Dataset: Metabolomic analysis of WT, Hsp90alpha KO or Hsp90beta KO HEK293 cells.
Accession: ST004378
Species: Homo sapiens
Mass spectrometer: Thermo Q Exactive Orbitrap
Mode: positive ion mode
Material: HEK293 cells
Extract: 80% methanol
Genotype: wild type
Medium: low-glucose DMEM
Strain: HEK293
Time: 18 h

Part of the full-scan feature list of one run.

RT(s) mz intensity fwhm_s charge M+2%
361 128.953 4.9e5 23 - -
371 178.086 9.5e5 18 1 -
379 74.096 6.7e5 38 - -
381 80.049 4.5e5 40 - -
381 118.086 4.5e5 29 - -
385 81.045 1.3e6 14 - -
385 108.081 1.2e6 96 - -
385 262.164 1.0e6 16 1 -
386 166.079 7.5e5 13 - -
386 234.077 7.0e5 32 1 -
388 207.113 8.9e5 15 1 -
388 190.086 5.1e5 15 1 -
388 534.190 4.7e5 12 1 6
389 166.086 9.5e7 16 1 -
389 120.081 7.0e6 16 1 -
389 210.050 2.1e6 20 1 -
390 114.091 8.3e5 57 - -
390 369.111 4.6e5 15 1 -
392 83.060 3.2e6 16 - -
392 80.049 4.8e5 11 - -
392 95.060 4.3e5 48 - -
394 102.128 5.2e6 38 - -
395 86.096 3.8e6 5 - -
397 74.096 8.1e5 30 - -
398 226.105 5.5e5 18 - -
401 108.081 1.2e6 22 - -
401 132.098 1.0e6 12 - -
402 204.123 9.0e7 17 1 21
402 165.051 6.9e5 127 - -
403 86.096 1.0e7 13 - -
403 173.128 1.9e6 16 1 -
403 81.045 1.4e6 19 - -
403 132.106 1.1e6 12 - -
403 114.091 9.1e5 13 - -
403 133.099 6.2e5 11 - -
403 130.086 4.5e5 23 - -
404 342.169 8.4e5 14 1 -
404 204.113 5.7e5 18 - -
404 132.095 4.6e5 16 - -
407 102.128 5.6e6 13 - -
408 186.112 5.5e5 19 1 -
409 119.090 1.6e6 5 1 -
410 132.108 6.8e5 16 - -
413 118.086 4.0e7 16 1 -
413 176.139 2.2e6 16 1 -
413 81.045 1.2e6 8 - -
413 257.147 7.6e5 8 1 -
413 235.165 5.8e5 8 1 -
414 140.068 3.0e6 10 1 -
417 264.081 7.6e5 22 1 -
418 477.175 6.7e5 12 1 -
418 137.046 6.1e5 18 1 -
418 483.193 5.9e5 11 1 -
419 220.118 2.6e7 14 1 1
419 242.099 1.8e7 14 1 1
419 119.089 1.5e6 8 1 -
419 202.107 8.2e5 14 1 -
419 461.210 7.1e5 11 1 -
419 299.091 5.1e5 19 1 -
419 133.099 4.2e5 8 - -
420 184.097 4.1e5 16 1 -
421 389.159 7.3e5 16 1 -
421 291.069 4.2e5 19 1 -
421 373.181 4.1e5 18 1 13
422 83.060 2.6e6 16 - -
422 81.045 1.2e6 5 - -
424 86.096 1.2e7 10 1 -
424 102.128 6.0e6 14 - -
424 108.081 1.4e6 19 - -
424 74.096 8.0e5 13 - -
424 248.149 6.4e5 14 1 11
424 258.073 4.1e5 17 1 -
425 132.102 1.8e8 17 1 -
425 133.105 1.3e7 17 1 -
425 416.260 4.5e5 12 1 11
426 86.096 1.3e7 11 1 -
426 212.095 1.4e6 89 1 6
426 342.169 9.7e5 13 1 -
426 80.049 5.2e5 37 - -
427 132.096 1.2e6 13 1 -
427 176.066 6.9e5 18 1 -
427 198.087 6.6e5 13 1 -
427 271.096 5.0e5 24 - -
432 162.076 4.0e5 12 1 8
436 171.076 8.5e5 15 1 -
437 178.086 9.2e5 15 1 -
445 102.128 5.9e6 11 - -
446 81.045 1.3e6 59 - -
446 80.049 4.9e5 17 - -
447 83.060 2.4e6 12 - -
447 159.091 5.7e5 15 1 -
448 205.097 1.3e7 15 1 1
448 188.070 7.8e6 15 1 1
448 249.061 7.7e5 16 1 -
448 141.066 4.4e5 11 - -
449 151.058 4.1e5 14 - -
451 150.058 5.5e7 14 1 5
451 133.032 7.1e6 14 1 4
451 102.128 5.9e6 6 - -
451 151.061 3.1e6 14 1 5
